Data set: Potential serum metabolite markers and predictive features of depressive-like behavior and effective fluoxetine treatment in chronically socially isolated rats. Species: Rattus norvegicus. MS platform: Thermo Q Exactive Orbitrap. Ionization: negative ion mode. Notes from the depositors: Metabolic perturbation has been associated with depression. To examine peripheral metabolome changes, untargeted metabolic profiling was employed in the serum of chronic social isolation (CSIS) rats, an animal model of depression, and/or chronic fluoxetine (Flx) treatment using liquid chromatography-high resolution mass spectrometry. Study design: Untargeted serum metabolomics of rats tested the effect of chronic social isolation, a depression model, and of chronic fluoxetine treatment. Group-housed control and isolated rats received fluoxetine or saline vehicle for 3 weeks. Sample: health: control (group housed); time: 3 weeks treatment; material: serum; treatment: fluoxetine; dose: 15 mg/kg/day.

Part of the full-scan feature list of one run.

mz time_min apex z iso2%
239.0598 2.40 6.4e4 - -
209.0672 2.40 6.2e4 - -
385.0912 2.40 5.5e4 - -
311.0343 2.40 5.5e4 - -
203.0377 2.40 4.5e4 - -
157.0109 2.40 4.5e4 - -
307.0579 2.40 4.0e4 - -
145.0154 2.40 3.8e4 - -
114.0209 2.40 2.2e4 - -
246.0986 2.40 1.6e4 - -
238.9692 2.45 3.6e5 - -
215.1043 2.45 2.7e5 - -
251.0596 2.45 2.3e5 - -
311.0232 2.45 1.5e5 - -
116.0519 2.45 1.5e5 - -
259.1297 2.45 1.5e5 - -
267.0080 2.45 5.4e4 - -
349.0022 2.45 4.2e4 - -
115.0220 2.45 2.8e4 - -
337.0752 2.45 2.7e4 - -
290.0702 2.45 2.2e4 - -
164.8371 2.45 8.8e3 - -
134.8959 2.51 3.0e5 - -
187.0426 2.51 2.4e5 - -
202.0727 2.51 2.3e5 - -
108.0467 2.51 1.3e5 - -
136.8927 2.51 1.1e5 - -
363.0755 2.51 9.7e4 - -
169.0185 2.51 7.7e4 - -
89.0347 2.51 6.5e4 - -
186.0463 2.51 6.2e4 - -
220.0653 2.51 6.1e4 - -
135.8959 2.51 3.8e4 - -
330.0287 2.51 3.8e4 - -
249.0075 2.51 3.7e4 - -
258.0080 2.51 2.8e4 - -
132.9013 2.51 1.5e4 - -
179.0390 2.51 1.4e4 - -
635.4532 2.56 3.1e5 1 -
102.0207 2.56 1.4e5 - -
223.0576 2.56 5.6e4 - -
98.0257 2.56 4.2e4 - -
148.9923 2.56 3.6e4 - -
297.1453 2.56 3.3e4 - -
238.0182 2.56 1.7e4 - -
118.0605 2.56 1.1e4 - -
210.0235 2.62 3.2e5 - -
218.0132 2.62 1.9e5 - -
670.4177 2.62 1.6e5 1 -
356.1536 2.62 8.6e4 1 -
496.2736 2.62 5.2e4 - -
645.3960 2.62 4.5e4 - -
144.9609 2.62 1.5e4 - -
263.0439 2.68 4.6e5 - -
227.0678 2.68 4.4e5 - -
290.0629 2.68 1.9e5 - -
605.4060 2.68 1.3e5 1 -
204.0881 2.68 7.7e4 - -
111.0213 2.68 5.6e4 - -
395.0076 2.68 3.8e4 - -
345.1020 2.68 3.4e4 - -
642.3862 2.73 3.2e5 1 -
203.9976 2.73 6.0e4 - -
125.0256 2.73 4.8e4 - -
61.9889 2.73 2.2e4 - -
116.0084 2.73 2.0e4 - -
615.3672 2.79 4.7e5 1 25
137.0367 2.79 4.4e5 - -
577.3744 2.79 2.5e5 1 -
252.0877 2.79 2.4e5 - -
174.0779 2.79 2.3e5 - -
242.0130 2.79 2.0e5 - -
219.0684 2.79 1.7e5 - -
168.0675 2.79 1.5e5 - -
262.0023 2.79 1.3e5 - -
165.0235 2.79 1.1e5 - -
177.0413 2.79 1.1e5 - -
271.1298 2.79 1.0e5 - -
124.0779 2.79 8.5e4 - -
160.8979 2.79 7.9e4 - -
72.9932 2.79 7.1e4 - -
201.0233 2.79 6.9e4 - -
203.0568 2.79 6.7e4 - -
105.0205 2.79 6.7e4 - -
306.9951 2.79 6.4e4 - -
233.1033 2.79 6.4e4 - -
159.0308 2.79 6.3e4 - -
188.0618 2.79 6.1e4 - -
699.4327 2.79 6.0e4 - -
135.0311 2.79 4.0e4 - -
205.0722 2.79 3.8e4 - -
276.0541 2.79 3.6e4 - -
309.1015 2.79 3.4e4 - -
173.0464 2.79 3.0e4 - -
275.1134 2.79 2.7e4 - -
158.0469 2.79 2.6e4 - -
143.0724 2.79 2.0e4 - -
188.9870 2.79 1.8e4 - -
91.0043 2.84 3.4e5 - -
245.0612 2.84 1.8e5 - -
398.1009 2.84 1.6e5 - -
202.0727 2.84 1.5e5 - -
234.0620 2.84 1.5e5 - -
708.4335 2.84 1.0e5 1 -
155.8752 2.84 9.6e4 - -
161.0230 2.84 7.5e4 - -
549.3427 2.84 6.8e4 - -
400.0975 2.84 5.9e4 - -
853.4066 2.84 4.8e4 - -
231.0876 2.84 4.2e4 - -
157.8729 2.84 4.0e4 - -
125.9301 2.84 3.9e4 - -
362.1642 2.84 3.8e4 - -
99.9267 2.84 3.6e4 - -
136.8641 2.84 3.6e4 - -
172.0413 2.84 2.4e4 - -
126.0208 2.84 2.1e4 - -
303.1085 2.84 1.7e4 - -
116.9221 2.84 1.6e4 - -
113.0006 2.84 1.1e4 - -
347.1168 2.90 3.8e5 1 -
208.0655 2.90 3.7e5 - -
253.0929 2.90 3.2e5 - -
494.2579 2.90 2.4e5 1 -
680.4020 2.90 2.2e5 1 -
178.0280 2.90 2.0e5 1 -
128.0315 2.90 1.7e5 - -
164.0131 2.90 1.6e5 - -
611.0692 2.90 1.5e5 - -
200.0207 2.90 1.0e5 - -
151.0410 2.90 9.7e4 - -
188.9503 2.90 9.7e4 - -
352.1223 2.90 8.5e4 - -
247.0281 2.90 8.2e4 - -
169.0186 2.90 7.2e4 - -
292.1223 2.90 6.5e4 - -
128.0300 2.90 5.1e4 - -
243.9680 2.90 4.8e4 - -
131.0388 2.90 4.6e4 - -
185.9946 2.90 4.4e4 - -
166.0099 2.90 4.2e4 - -
138.0319 2.90 4.1e4 - -
128.0282 2.90 4.0e4 - -
120.0467 2.90 3.8e4 - -
196.0233 2.90 3.0e4 - -
89.0121 2.90 2.8e4 - -
112.0417 2.90 2.3e4 - -
556.2990 2.90 2.1e4 - -
199.0077 2.90 1.9e4 - -
140.9874 2.90 1.6e4 - -
133.0307 2.95 2.9e5 1 -
456.0605 2.95 2.9e5 - -
464.3013 2.95 2.2e5 1 -
279.0598 2.95 1.7e5 - -
484.0011 2.95 1.6e5 - -
467.0221 2.95 1.5e5 - -
227.9611 2.95 1.1e5 - -
108.0467 2.95 8.9e4 - -
129.0337 2.95 8.2e4 - -
523.3273 2.95 7.5e4 - -
162.8950 2.95 7.5e4 - -
134.8662 2.95 7.1e4 - -
231.0622 2.95 6.9e4 - -
68.2532 2.95 5.9e4 - -
412.1169 2.95 5.3e4 - -
424.0319 2.95 5.1e4 - -
188.0572 2.95 4.9e4 - -
96.9610 2.95 3.6e4 - -
191.0317 2.95 3.0e4 - -
232.9760 2.95 2.6e4 - -
84.9911 2.95 1.4e4 - -
191.9945 2.95 1.4e4 - -
187.0255 3.01 2.7e5 - -
258.0080 3.01 2.1e5 - -
147.0309 3.01 2.0e5 - -
162.0405 3.01 1.8e5 - -
162.0570 3.01 1.6e5 - -
132.8690 3.01 1.6e5 - -
179.0028 3.01 1.4e5 - -
589.0627 3.01 1.1e5 - -
218.0674 3.01 1.0e5 - -
244.0462 3.01 7.0e4 - -
364.9971 3.01 6.4e4 - -
294.1380 3.01 6.2e4 - -
278.0992 3.01 5.7e4 - -
206.0499 3.01 4.7e4 - -
143.0361 3.01 2.8e4 - -
232.0827 3.01 2.2e4 - -
82.0303 3.01 1.9e4 - -
190.0728 3.06 1.8e5 - -
173.0099 3.06 1.7e5 - -
363.1660 3.06 1.5e5 - -
136.9925 3.06 1.0e5 - -
254.0495 3.06 8.8e4 - -
199.0730 3.06 6.7e4 - -
194.0133 3.06 3.2e4 - -
111.0101 3.06 3.0e4 - -
240.0339 3.11 3.7e5 - -
486.0168 3.11 1.3e5 - -
197.0131 3.11 1.3e5 - -
230.0130 3.11 1.2e5 - -
201.0887 3.11 9.2e4 - -
561.0678 3.11 7.9e4 - -
248.0776 3.11 7.8e4 - -
72.9932 3.11 4.1e4 - -
275.0230 3.11 3.9e4 - -
239.0775 3.17 2.2e5 1 -
266.9943 3.17 1.9e5 1 -
228.0341 3.17 1.2e5 - -
110.9593 3.17 8.2e4 - -
155.0128 3.17 5.8e4 - -
431.2106 3.17 5.1e4 - -
414.0962 3.17 4.6e4 - -
428.0656 3.17 3.8e4 - -
218.9604 3.17 2.5e4 - -
104.0081 3.17 2.2e4 - -
513.0139 3.22 2.4e5 - -
324.9692 3.22 1.9e5 - -
133.9930 3.22 1.5e5 - -
165.0565 3.22 8.6e4 - -
61.2542 3.22 3.7e4 - -
488.0326 3.22 3.6e4 - -
385.9402 3.22 3.5e4 - -
744.3087 3.22 1.9e4 - -
204.0129 3.22 1.7e4 - -
206.0463 3.27 4.7e5 1 -
489.0164 3.27 2.1e5 - -
508.0585 3.27 1.6e5 1 -
121.0672 3.27 1.3e5 - -
510.9977 3.27 7.8e4 - -
543.1173 3.27 5.4e4 - -
445.1137 3.27 3.8e4 - -
162.8401 3.27 2.7e4 - -
160.8431 3.27 2.4e4 - -
242.0223 3.27 2.2e4 - -
112.9729 3.33 8.4e4 - -
281.0888 3.33 5.6e4 - -
316.7389 3.38 2.1e5 - -
182.0314 3.38 1.0e5 - -
89.0336 3.38 5.4e4 - -
224.8037 3.38 5.0e4 - -
163.0411 3.43 4.3e5 - -
86.0001 3.43 3.7e5 - -
92.0350 3.43 3.4e5 - -
118.9054 3.43 2.7e5 - -
119.0513 3.43 2.4e5 - -
89.0471 3.43 1.2e5 - -
649.4331 3.43 7.9e4 - -
145.0518 3.49 4.7e5 - -
229.0390 3.49 4.5e5 - -
323.0594 3.49 4.3e5 - -
128.9343 3.49 4.3e5 - -
71.0139 3.49 3.9e5 - -
122.9771 3.49 3.9e5 - -
116.9299 3.49 3.7e5 - -
154.0157 3.49 3.5e5 - -
101.0254 3.49 3.2e5 - -
134.0504 3.49 2.5e5 - -
243.0986 3.49 2.4e5 - -
83.0254 3.49 2.3e5 - -
131.0361 3.49 2.3e5 - -
257.0779 3.49 2.1e5 - -
166.0519 3.49 1.9e5 - -
293.1760 3.49 1.9e5 - -
142.0521 3.49 1.8e5 - -
200.0573 3.49 1.7e5 - -
205.0360 3.49 1.7e5 - -
174.0781 3.49 1.7e5 - -
325.1841 3.49 1.3e5 - -
96.0099 3.49 1.2e5 - -
162.0406 3.49 1.2e5 - -
173.0464 3.49 1.2e5 - -
403.1971 3.49 1.1e5 - -
120.9025 3.49 1.1e5 - -
105.0205 3.49 1.1e5 - -
173.0828 3.49 1.0e5 - -
412.1166 3.49 9.8e4 - -
579.3898 3.49 9.6e4 - -
231.9318 3.49 9.6e4 - -
179.0569 3.49 9.1e4 - -
147.0675 3.49 8.6e4 - -
175.0622 3.49 7.6e4 - -
138.0209 3.49 6.9e4 - -
130.9312 3.49 6.8e4 - -
122.0260 3.49 6.7e4 - -
225.0617 3.49 6.2e4 - -
135.0301 3.49 6.0e4 - -
857.5190 3.49 3.5e4 - -
284.9684 3.54 4.7e5 - -
496.2734 3.54 4.1e5 1 -
253.0353 3.54 3.7e5 1 -
91.0043 3.54 3.6e5 - -
199.0733 3.54 3.5e5 - -
325.0927 3.54 3.4e5 - -
201.0233 3.54 3.3e5 - -
79.9566 3.54 3.0e5 - -
72.9932 3.54 2.4e5 - -
171.9836 3.54 2.3e5 - -
108.0230 3.54 2.1e5 - -
163.0624 3.54 2.0e5 - -
89.0027 3.54 2.0e5 - -
130.0522 3.54 1.8e5 - -
265.1476 3.54 1.8e5 - -
291.1088 3.54 1.7e5 - -
178.0518 3.54 1.7e5 - -
133.0155 3.54 1.7e5 - -
311.1686 3.54 1.5e5 - -
345.1551 3.54 1.5e5 - -
144.9246 3.54 1.4e5 - -
99.0097 3.54 1.3e5 - -
240.9790 3.54 1.3e5 - -
688.9368 3.54 1.3e5 - -
178.8813 3.54 1.2e5 - -
159.0673 3.54 1.0e5 - -
162.9835 3.54 1.0e5 - -
63.9925 3.54 9.8e4 - -
339.1999 3.54 9.5e4 - -
151.0411 3.54 9.3e4 - -
113.0258 3.54 9.0e4 - -
79.9552 3.54 8.1e4 - -
193.0363 3.54 7.6e4 - -
144.0466 3.54 7.1e4 - -
62.9852 3.54 6.9e4 - -
158.0832 3.54 6.6e4 - -
140.9875 3.54 5.9e4 - -
114.0209 3.54 5.5e4 - -
122.0011 3.54 5.3e4 - -
180.8797 3.54 4.4e4 - -
174.0178 3.59 4.1e5 - -
150.0571 3.59 3.8e5 - -
100.9346 3.59 2.8e5 - -
162.0570 3.59 2.1e5 - -
100.0050 3.59 1.9e5 - -
218.9968 3.59 1.5e5 - -
79.9576 3.59 1.5e5 - -
101.9349 3.59 5.1e4 - -
166.0155 3.59 3.9e4 - -
407.0290 3.65 3.7e5 - -
296.9379 3.65 3.4e5 - -
136.8928 3.65 1.1e5 - -
162.8950 3.70 6.2e4 - -
243.9677 3.70 4.8e4 - -
157.0133 3.70 2.7e4 - -
203.0026 3.76 8.1e4 - -
160.8979 3.76 7.1e4 - -
89.0225 3.81 3.0e5 - -
185.0229 3.81 2.8e5 - -
129.0570 3.81 2.3e5 - -
301.9586 3.81 2.1e5 - -
116.0367 3.81 1.6e5 - -
239.0775 3.81 1.4e5 - -
149.0465 3.81 1.1e5 - -
187.0200 3.81 9.4e4 - -
182.0315 3.81 8.0e4 - -
74.0249 3.81 7.1e4 - -
190.0187 3.81 6.8e4 - -
197.8086 3.81 5.9e4 - -
181.0185 3.81 5.6e4 - -
297.1190 3.81 5.4e4 - -
98.0257 3.81 3.9e4 - -
195.8114 3.81 3.8e4 - -
160.9924 3.81 2.6e4 - -
230.0130 3.87 2.2e5 1 6
244.0634 3.87 1.5e5 - -
212.0417 3.87 1.1e5 - -
144.0677 3.87 9.4e4 - -
257.0780 3.87 7.4e4 - -
274.0738 3.87 5.1e4 - -
89.0343 3.87 3.9e4 - -
251.0521 3.87 3.6e4 - -
308.1173 3.87 3.1e4 - -
170.0467 3.87 3.0e4 - -
289.0023 3.87 2.7e4 - -
357.0826 3.87 2.6e4 - -
292.0858 3.87 2.2e4 - -
196.0546 3.87 2.0e4 - -
275.1134 3.87 1.5e4 - -
260.0232 3.87 1.5e4 - -
110.0262 3.87 1.2e4 - -
193.0511 3.87 1.1e4 - -
103.0411 3.92 4.2e5 - -
203.9977 3.92 2.8e5 - -
277.0734 3.92 1.5e5 1 -
63.9925 3.92 1.2e5 - -
202.0727 3.92 8.7e4 - -
204.0881 3.92 7.6e4 - -
248.0774 3.92 6.4e4 - -
248.9219 3.92 6.1e4 - -
279.0265 3.92 5.4e4 - -
115.0221 3.92 5.3e4 - -
214.8806 3.92 5.2e4 - -
196.0457 3.92 5.1e4 - -
320.0731 3.92 4.6e4 - -
93.0101 3.92 3.7e4 - -
276.0772 3.92 3.5e4 - -
112.0417 3.92 2.0e4 - -
223.0092 3.92 1.9e4 - -
330.0763 3.92 1.7e4 - -
205.9934 3.92 1.5e4 - -
158.0469 3.92 1.4e4 - -
